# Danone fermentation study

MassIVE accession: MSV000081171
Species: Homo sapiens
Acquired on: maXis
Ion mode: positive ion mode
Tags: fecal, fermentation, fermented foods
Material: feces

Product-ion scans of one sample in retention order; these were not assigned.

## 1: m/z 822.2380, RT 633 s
200.952 6
226.951 33
362.930 11
521.881 6
706.482 8
752.984 6
802.890 77
803.099 10
803.161 9
803.229 100
803.554 45
803.694 7
803.889 22
804.232 30
818.544 5
820.275 6
820.450 6
820.558 12

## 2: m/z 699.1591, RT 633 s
99.080 22
117.090 33
158.963 34
175.134 21
186.123 24
215.149 28
226.949 100
267.173 38
305.872 32
362.925 35
409.270 40
430.915 53
438.287 29
438.798 20
447.296 21
467.313 24
467.810 19
525.350 25

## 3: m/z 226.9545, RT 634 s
90.977 100
91.981 2
97.101 1
108.987 1
142.125 1
158.927 1
158.963 44
159.968 2
165.211 1
184.210 1
185.213 2
226.954 1

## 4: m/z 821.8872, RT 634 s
87.046 5
90.975 5
158.967 7
226.952 21
233.174 6
362.929 6
430.916 9
776.522 5
796.247 5
802.807 6
802.888 70
803.219 100
803.556 60
803.891 22
804.234 5
806.891 6
820.233 6
821.888 60

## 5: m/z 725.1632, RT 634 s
158.965 3
338.103 2
685.433 38
686.436 15
687.445 3
705.465 8
705.804 5
706.149 100
706.263 2
706.487 96
706.821 63
707.156 15
707.488 10
721.501 2
722.423 2
722.463 2
723.596 3
725.155 26

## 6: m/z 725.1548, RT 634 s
226.951 5
362.925 2
685.440 33
686.438 13
687.449 4
705.464 5
705.799 4
706.010 3
706.064 3
706.149 100
706.487 100
706.572 3
706.717 2
706.817 64
707.153 22
707.494 9
721.470 4
725.156 29

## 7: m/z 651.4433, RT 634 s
226.949 4
243.029 2
243.940 4
248.830 3
294.935 2
337.021 2
337.104 100
338.109 10
339.111 3
344.906 3
362.926 4
515.885 3
648.107 3
648.392 2
648.437 9
648.791 3
649.420 3
651.444 49

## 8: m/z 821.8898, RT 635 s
158.966 5
226.951 36
687.437 6
706.163 6
706.482 9
786.016 5
787.197 5
802.188 5
802.779 7
802.884 62
803.222 100
803.559 49
803.893 43
804.222 9
804.547 14
819.894 7
820.230 5
821.886 50

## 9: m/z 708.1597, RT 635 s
705.469 2
705.807 2
706.151 78
706.485 100
708.157 1

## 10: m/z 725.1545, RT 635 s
81.030 2
226.948 3
685.435 42
686.371 2
686.439 15
687.436 4
687.474 2
705.454 3
705.795 4
706.151 89
706.484 100
706.820 61
707.157 28
707.488 9
721.475 5
722.510 3
723.501 3
725.156 31

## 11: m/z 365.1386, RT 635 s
90.977 17
91.979 1
105.032 1
158.962 10
159.968 1
162.990 1
163.075 1
226.951 22
232.980 1
244.103 1
299.045 1
299.145 1
324.319 1
345.139 1
362.238 1
362.690 1
363.229 1
365.134 100

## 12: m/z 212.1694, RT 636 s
90.050 3
130.085 100
131.089 6
132.091 4
170.161 5

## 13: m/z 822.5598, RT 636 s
158.964 7
216.924 5
226.947 16
685.435 6
706.477 8
706.823 6
802.889 78
803.221 100
803.557 61
803.661 5
803.890 30
804.222 12
804.558 7
820.234 6
820.560 6
820.914 6
821.046 7
822.560 37

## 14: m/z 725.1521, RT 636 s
216.921 3
226.950 5
420.885 4
685.438 29
686.437 12
687.438 2
705.448 2
705.595 3
706.151 87
706.487 100
706.819 50
707.154 23
707.490 6
707.829 3
723.168 2
723.455 3
723.502 4
725.155 38

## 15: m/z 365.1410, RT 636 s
90.977 71
108.988 3
132.990 5
135.003 3
158.964 89
162.996 4
206.049 3
220.273 4
226.902 3
226.952 100
227.910 3
227.958 6
228.957 6
229.996 4
243.108 4
272.234 3
363.207 4
363.244 4

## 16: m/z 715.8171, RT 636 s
158.964 18
184.887 8
226.951 31
337.112 6
338.117 7
362.922 9
386.372 7
447.903 8
511.781 7
651.865 7
667.795 6
711.571 7
712.484 29
712.592 7
712.878 12
713.453 13
713.703 9
715.818 100

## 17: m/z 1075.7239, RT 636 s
158.961 14
200.952 8
226.949 100
324.988 10
362.925 35
379.917 11
430.905 14
498.902 12
770.845 11
838.843 10
1038.795 9
1047.719 54
1048.222 46
1048.729 17
1049.221 9
1053.222 13
1054.296 11
1075.730 87

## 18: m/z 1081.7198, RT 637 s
158.967 14
200.955 22
226.951 28
245.001 8
362.925 13
907.869 12
940.838 7
1033.340 7
1047.189 13
1047.632 10
1047.729 99
1048.073 11
1048.242 100
1048.725 67
1049.242 40
1049.718 22
1077.733 8
1081.731 14

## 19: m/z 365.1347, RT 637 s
90.977 17
91.976 1
158.963 14
160.968 1
162.995 1
226.949 21
231.055 1
243.095 2
326.037 1
363.243 1
365.136 100

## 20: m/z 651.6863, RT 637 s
175.032 5
226.951 13
337.044 5
337.103 100
338.107 27
339.113 3
362.914 4
431.944 4
447.910 8
515.886 4
582.882 4
648.097 9
648.371 4
648.434 18
648.882 4
649.409 5
649.462 3
651.695 96

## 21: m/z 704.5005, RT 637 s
90.977 9
158.962 8
226.951 100
273.176 7
362.930 13
365.133 21
380.247 7
430.913 46
447.290 15
498.907 9
505.331 8
525.356 9
563.376 10
679.453 8
680.467 9
700.799 8
701.163 9
704.499 17

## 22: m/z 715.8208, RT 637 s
101.097 10
158.965 23
206.137 17
226.952 62
311.015 10
374.897 9
407.749 10
447.904 25
561.363 10
580.915 10
680.987 13
701.130 10
712.473 33
712.591 26
712.965 15
713.089 9
713.432 11
715.817 100

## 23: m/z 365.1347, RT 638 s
90.976 11
120.989 1
158.963 16
162.991 1
226.951 20
227.950 1
230.984 1
243.095 1
288.147 1
298.982 1
309.682 1
363.177 1
363.243 1
365.135 100

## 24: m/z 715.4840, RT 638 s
158.967 17
226.949 44
298.970 14
362.930 17
447.895 12
515.895 12
574.362 11
582.971 14
711.509 16
711.674 13
711.811 19
712.148 35
712.465 19
713.055 19
713.436 15
713.497 19
713.932 11
715.477 100

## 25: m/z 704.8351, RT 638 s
158.964 15
226.949 100
227.953 9
267.173 18
331.209 12
362.925 28
389.249 18
429.281 13
430.912 67
438.295 14
447.295 12
498.903 22
563.386 16
566.887 11
679.457 26
701.141 13
701.474 12
704.836 18

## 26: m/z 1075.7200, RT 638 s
158.964 22
226.950 95
227.955 12
295.943 10
337.097 10
362.924 19
430.914 48
770.845 12
1039.708 12
1047.738 23
1048.243 24
1048.717 20
1052.738 10
1053.208 14
1053.713 13
1073.191 10
1073.742 14
1075.724 100

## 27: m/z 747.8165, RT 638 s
226.949 66
362.923 20
437.187 22
706.152 56
706.487 76
706.817 55
707.145 16
724.761 22
724.820 29
725.154 53
725.491 100
725.830 52
744.166 18
744.204 21
744.500 24
744.839 32
745.183 31
745.493 24

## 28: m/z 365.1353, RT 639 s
90.976 15
91.977 1
101.070 1
135.079 1
158.963 14
159.964 1
162.997 1
226.950 21
239.272 1
243.096 2
293.149 1
352.044 1
360.231 1
363.186 1
363.230 1
365.135 100

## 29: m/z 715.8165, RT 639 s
90.981 8
150.133 9
158.964 13
186.125 6
226.951 24
315.198 5
379.238 6
536.933 6
679.479 5
695.684 6
711.437 5
712.417 8
712.481 8
713.635 6
713.726 6
713.838 11
714.166 7
715.818 100

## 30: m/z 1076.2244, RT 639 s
158.961 9
226.949 43
362.924 10
430.915 15
469.924 4
634.883 4
702.870 4
706.823 4
770.853 7
838.794 6
1047.196 9
1047.728 11
1048.221 7
1048.724 11
1052.737 4
1053.203 5
1074.288 4
1076.227 100

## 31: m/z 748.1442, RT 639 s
200.948 15
226.954 52
389.246 15
700.146 14
706.146 28
706.489 37
709.379 26
724.825 96
725.146 100
725.495 54
725.803 14
725.834 19
726.140 21
726.509 19
730.681 15
744.491 19
744.841 20
745.174 21

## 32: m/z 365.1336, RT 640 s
80.021 1
90.976 23
92.978 1
129.986 1
135.116 1
158.964 15
159.969 2
162.994 1
226.950 16
228.955 2
231.097 1
243.098 2
247.085 1
297.030 1
359.207 1
363.209 1
363.245 2
365.135 100

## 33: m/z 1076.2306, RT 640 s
158.963 11
226.950 44
227.953 5
294.937 8
362.922 6
430.910 10
498.895 9
556.854 5
770.846 9
838.830 6
1047.718 4
1048.226 14
1048.699 4
1048.743 6
1053.723 6
1054.209 4
1073.765 5
1076.222 100

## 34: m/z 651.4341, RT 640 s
90.977 4
226.950 10
243.941 3
303.092 3
337.102 100
338.106 16
339.111 3
362.930 4
379.902 4
447.902 7
648.096 12
648.435 11
648.479 5
648.903 4
649.409 4
649.442 3
649.786 3
651.442 81

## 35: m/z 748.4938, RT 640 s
226.950 77
299.869 13
437.184 12
706.158 43
706.480 67
706.816 19
707.153 20
707.495 15
709.383 28
711.374 18
724.807 40
725.149 100
725.487 94
725.828 74
726.164 13
744.830 18
745.173 18
746.492 13

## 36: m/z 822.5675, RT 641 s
226.950 36
362.929 12
448.979 7
706.489 7
798.002 8
802.886 88
803.218 99
803.558 62
803.884 40
804.224 13
804.538 8
812.821 7
819.532 7
819.914 10
820.574 15
820.654 8
820.906 7
822.564 100

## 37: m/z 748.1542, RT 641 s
90.978 17
226.949 19
362.931 15
430.910 16
706.162 22
706.483 44
706.824 31
709.359 15
724.816 79
725.151 82
725.489 63
725.823 100
726.183 27
726.493 25
729.501 15
744.833 20
745.160 15
745.546 14

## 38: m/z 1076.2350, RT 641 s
158.964 8
226.953 29
337.105 3
362.924 11
363.929 4
366.132 4
414.330 4
430.918 3
702.862 4
770.845 9
1047.745 12
1048.239 8
1053.215 3
1054.232 5
1073.246 4
1073.751 6
1074.729 3
1076.234 100

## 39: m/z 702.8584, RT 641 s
158.964 22
226.951 100
247.832 18
267.179 13
273.181 13
294.941 11
362.923 23
365.133 16
389.251 13
409.265 11
430.915 98
438.289 16
447.299 12
498.904 26
566.885 23
698.949 14
699.480 21
700.811 17

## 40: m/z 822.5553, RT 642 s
90.976 6
158.966 9
226.951 11
505.335 7
686.438 8
706.512 6
785.521 11
786.970 6
802.881 41
803.223 100
803.559 44
803.901 45
804.220 8
806.885 8
817.011 6
820.545 15
820.917 12
821.050 6

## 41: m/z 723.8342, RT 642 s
226.951 15
362.924 9
679.482 12
685.436 100
686.443 33
705.468 19
705.885 12
706.151 91
706.481 90
706.813 23
707.148 9
709.823 11
718.154 9
720.240 9
720.484 10
721.489 15
723.840 17

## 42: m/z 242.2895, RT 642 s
85.101 100
86.107 34
107.965 90
158.964 28
175.030 20
176.941 24
182.145 32
213.135 26

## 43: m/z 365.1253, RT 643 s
90.977 100
108.986 5
158.963 96
162.990 7
178.131 7
184.890 6
226.951 89
227.955 5
230.982 9
243.103 5
252.881 8
298.971 5
352.390 5
358.176 5
363.039 5
363.160 4
363.255 6

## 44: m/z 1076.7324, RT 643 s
226.950 34
362.932 7
430.910 14
498.900 6
634.877 6
703.864 4
770.848 5
838.827 6
906.819 4
1047.726 11
1048.234 8
1048.729 12
1049.232 5
1053.709 4
1073.246 8
1073.748 7
1074.269 4
1076.736 100

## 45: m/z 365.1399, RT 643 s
90.977 17
129.981 1
158.964 21
159.963 1
161.018 1
163.074 1
226.007 1
226.951 21
271.062 1
296.996 1
298.963 1
321.143 1
362.829 1
363.174 1
363.212 1
363.294 1
365.136 100

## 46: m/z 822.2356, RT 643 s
90.976 3
158.960 5
226.949 21
423.205 4
525.850 4
669.173 3
751.561 4
785.508 3
802.534 5
802.888 32
803.217 49
803.496 5
803.560 18
803.909 13
804.224 6
804.873 3
820.556 12
822.232 100

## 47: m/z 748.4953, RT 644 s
226.952 41
447.903 9
474.939 9
706.438 9
706.485 11
706.823 11
710.380 14
724.821 69
725.155 54
725.498 78
725.832 100
726.091 9
726.172 51
726.504 29
727.541 8
744.495 14
745.184 16
745.506 13

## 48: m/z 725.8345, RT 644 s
87.042 1
226.949 2
685.437 16
686.439 6
687.437 1
706.151 10
706.491 8
706.814 7
707.155 3
707.486 1
709.483 1
720.923 1
723.497 4
723.827 2
724.005 1
724.189 2
725.832 100

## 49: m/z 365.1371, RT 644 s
90.976 20
104.994 1
108.990 1
158.963 14
160.965 1
163.000 1
205.922 1
226.952 20
227.960 1
230.999 1
243.090 1
243.108 1
265.833 1
297.198 1
362.235 1
363.146 1
363.244 1
365.136 100

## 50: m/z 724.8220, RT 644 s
87.048 5
158.965 3
226.951 4
267.179 4
677.449 6
685.440 34
686.445 13
687.442 3
706.154 17
706.485 23
706.814 12
707.153 6
709.484 4
721.498 4
723.164 6
724.821 100

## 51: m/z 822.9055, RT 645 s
226.952 33
450.949 6
623.009 7
778.767 6
786.540 7
802.528 6
802.887 56
803.116 7
803.223 70
803.561 48
803.894 13
804.233 11
806.887 6
820.566 25
820.988 6
821.058 8
821.180 6
822.904 100

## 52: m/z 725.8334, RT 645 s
87.044 1
101.099 1
186.120 1
226.950 1
685.435 8
686.440 3
687.444 1
706.155 5
706.485 8
706.820 2
707.159 3
723.484 1
723.839 2
723.962 1
724.013 1
724.177 2
724.249 1
725.833 100

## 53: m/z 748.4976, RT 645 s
158.966 9
200.953 10
226.953 22
706.140 7
706.491 9
706.826 7
709.369 13
724.817 47
725.152 34
725.500 99
725.834 100
726.169 70
726.506 41
726.828 11
745.172 10
745.519 11
746.512 7
748.505 10

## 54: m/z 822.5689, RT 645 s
158.963 3
213.107 3
226.951 11
362.922 4
404.912 3
464.924 3
495.056 4
686.443 3
791.514 3
802.888 22
803.219 15
803.556 20
803.879 7
804.226 5
820.562 13
820.922 6
821.064 5
822.570 100

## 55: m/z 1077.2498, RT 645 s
158.962 3
216.946 3
226.953 35
311.924 3
362.929 13
365.136 4
430.907 15
435.241 4
465.214 4
771.879 4
906.818 3
1048.237 5
1052.652 4
1053.724 3
1075.271 4
1075.639 6
1075.728 74
1077.250 100

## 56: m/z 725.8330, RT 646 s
226.952 1
325.219 1
554.374 1
685.438 8
686.441 4
705.485 1
706.144 3
706.487 4
706.811 2
707.159 1
710.144 1
722.506 1
723.496 1
723.834 2
723.994 1
724.172 2
724.278 1
725.833 100

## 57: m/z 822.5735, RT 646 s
216.920 3
226.952 7
362.926 4
430.908 4
786.031 4
797.547 3
802.877 15
803.215 16
803.379 4
803.561 17
803.890 12
805.228 3
818.557 3
820.246 3
820.570 9
820.945 3
821.049 3
822.569 100

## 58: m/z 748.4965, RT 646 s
158.964 13
226.952 10
268.965 5
310.932 5
430.910 6
709.392 5
724.821 29
725.156 21
725.497 98
725.749 9
725.832 100
726.163 44
726.499 32
726.844 12
727.124 5
744.506 7
744.851 8
745.176 8

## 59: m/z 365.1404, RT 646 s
90.976 23
91.979 1
92.982 1
129.986 1
158.963 20
159.964 2
161.014 1
162.992 1
176.957 1
226.911 1
226.952 16
227.950 2
243.103 1
298.976 1
318.944 1
363.161 1
363.209 1
365.136 100

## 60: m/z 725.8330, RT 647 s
87.044 1
215.145 1
226.953 2
305.869 1
313.199 1
363.922 1
525.355 1
685.435 7
686.435 3
687.440 1
705.456 1
706.149 3
706.496 1
706.820 2
721.905 1
723.852 2
724.188 1
725.832 100

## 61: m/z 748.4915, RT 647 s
226.950 13
362.926 4
711.381 4
724.816 17
725.145 17
725.498 71
725.831 100
726.022 5
726.165 81
726.501 33
726.832 10
726.903 4
727.154 7
727.492 5
744.485 5
744.847 9
745.169 11
745.500 6

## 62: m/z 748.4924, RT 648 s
158.962 5
226.951 18
430.908 4
676.578 4
709.374 5
724.812 13
725.147 19
725.497 100
725.751 7
725.832 92
726.165 66
726.497 30
726.836 11
744.167 5
744.492 6
744.760 4
744.831 12
745.503 6

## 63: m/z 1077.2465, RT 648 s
158.964 2
226.951 13
362.929 7
430.909 4
498.893 2
566.885 2
634.879 3
770.833 2
802.869 2
838.831 3
906.826 3
1073.232 2
1074.211 2
1074.965 2
1075.017 2
1075.260 3
1075.739 13
1077.250 100

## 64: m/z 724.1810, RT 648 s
99.081 11
226.951 19
313.202 12
447.293 11
563.373 14
621.420 12
679.464 16
685.433 100
686.436 40
687.438 11
706.152 15
706.482 22
709.469 14
710.498 15
720.242 11
721.494 28

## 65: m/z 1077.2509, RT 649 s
226.950 13
337.105 2
362.925 4
430.912 4
498.903 2
634.873 1
770.855 3
997.281 1
1027.714 1
1046.729 1
1048.223 1
1069.085 2
1073.345 1
1074.243 3
1074.767 1
1075.183 1
1075.719 14
1077.247 100

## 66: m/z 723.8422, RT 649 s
226.949 30
389.256 25
438.290 17
496.325 18
505.331 18
561.363 13
563.376 19
621.406 14
679.449 29
685.429 100
686.436 48
706.142 30
720.482 27
720.807 16
720.979 14
721.488 26
723.844 45

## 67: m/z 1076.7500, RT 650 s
158.968 3
226.951 12
294.941 3
337.097 2
362.926 4
430.913 7
634.870 2
680.454 1
706.895 1
770.858 4
822.862 1
838.791 1
938.774 2
1069.837 1
1073.749 2
1074.262 2
1074.792 2
1076.746 100

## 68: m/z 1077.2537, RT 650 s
99.080 1
216.928 1
226.950 6
362.924 4
430.914 3
634.868 1
770.846 1
770.877 1
838.838 1
906.806 1
943.867 1
1047.710 1
1074.266 2
1074.771 3
1075.164 1
1075.268 2
1075.729 8
1077.249 100

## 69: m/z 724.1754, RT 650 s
213.111 18
226.946 47
267.177 16
387.237 18
563.363 16
621.415 19
679.482 16
685.435 100
686.439 42
706.125 20
718.510 17
718.828 20
719.482 17
721.252 25
721.488 18
724.184 47

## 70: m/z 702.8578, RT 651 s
90.978 5
158.964 15
226.951 100
294.941 4
362.923 21
365.131 7
430.912 69
431.924 3
498.861 4
498.909 11
566.891 13
567.863 3
669.440 6
698.950 9
699.475 13
699.970 12
700.487 4
701.274 4

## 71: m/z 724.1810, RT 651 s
197.118 15
213.112 17
226.947 34
389.251 18
445.278 16
447.293 19
496.326 18
505.333 19
525.350 16
554.370 16
561.362 18
621.422 14
685.435 100
686.441 49
720.493 18
721.441 15
721.516 21
724.177 32

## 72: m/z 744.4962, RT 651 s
150.127 5
158.962 4
226.950 12
429.287 4
664.936 3
725.163 3
725.497 96
725.562 5
725.764 4
725.832 100
726.085 4
726.169 54
726.509 21
726.839 10
730.512 3
741.528 3
742.787 3
744.501 49

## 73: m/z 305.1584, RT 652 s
90.977 12
91.045 4
91.053 6
212.236 4
256.977 5
303.321 5
305.156 100

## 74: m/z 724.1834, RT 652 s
87.046 19
117.091 24
215.143 17
244.165 17
325.222 19
409.269 30
467.313 18
505.332 21
621.419 18
685.437 100
686.442 46
720.492 31
721.496 26
724.185 46
